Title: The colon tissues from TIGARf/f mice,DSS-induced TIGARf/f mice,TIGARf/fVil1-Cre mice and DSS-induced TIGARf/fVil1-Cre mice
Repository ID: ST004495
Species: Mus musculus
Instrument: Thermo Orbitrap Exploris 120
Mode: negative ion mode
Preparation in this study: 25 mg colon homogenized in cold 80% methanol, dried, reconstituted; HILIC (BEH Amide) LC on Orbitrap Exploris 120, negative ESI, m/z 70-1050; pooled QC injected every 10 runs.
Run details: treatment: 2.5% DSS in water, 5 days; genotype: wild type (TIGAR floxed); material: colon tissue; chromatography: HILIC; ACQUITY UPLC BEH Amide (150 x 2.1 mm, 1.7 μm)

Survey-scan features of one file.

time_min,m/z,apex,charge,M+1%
1.14,633.4860,1.8e6,1,35
1.14,653.4549,1.8e6,-,-
1.14,203.0020,1.7e6,-,-
1.14,559.4715,1.3e6,-,-
1.15,327.2330,1.2e8,1,23
1.15,409.2355,5.1e6,1,25
1.15,225.1496,2.3e6,-,-
1.15,677.4547,2.1e6,-,-
1.15,412.2100,1.9e6,-,-
1.15,561.4868,1.6e6,1,49
1.15,207.1390,1.6e6,-,-
1.15,557.4550,3.5e6,1,38
1.16,255.2329,7.5e8,1,17
1.16,277.2173,1.5e7,1,19
1.16,228.0778,1.7e6,-,-
1.16,253.2173,3.8e7,1,18
1.16,533.4549,1.4e7,1,36
1.16,511.4730,4.2e6,1,39
1.16,353.2092,3.2e6,1,24
1.16,351.2204,2.9e6,1,21
1.16,341.2690,2.2e6,1,28
1.16,601.4471,1.4e6,1,55
1.16,178.0510,1.3e6,-,-
1.17,337.2360,3.1e7,1,20
1.17,615.4579,3.2e6,1,31
1.17,340.2106,3.1e6,1,19
1.17,320.2206,2.9e6,1,22
1.17,237.1861,2.3e6,1,18
1.17,531.4392,1.6e6,1,56
1.17,549.4289,1.5e6,1,34
1.17,811.6766,1.2e6,1,43
1.17,335.2205,2.3e6,1,24
1.18,241.2173,1.2e7,1,16
1.18,116.9286,6.6e6,-,-
1.18,251.2017,2.5e6,1,18
1.18,419.2387,2.3e6,1,26
1.18,323.2203,1.4e6,-,-
1.18,200.0829,6.8e6,1,12
1.18,235.0827,2.9e6,-,-
1.18,209.9490,1.2e6,-,-
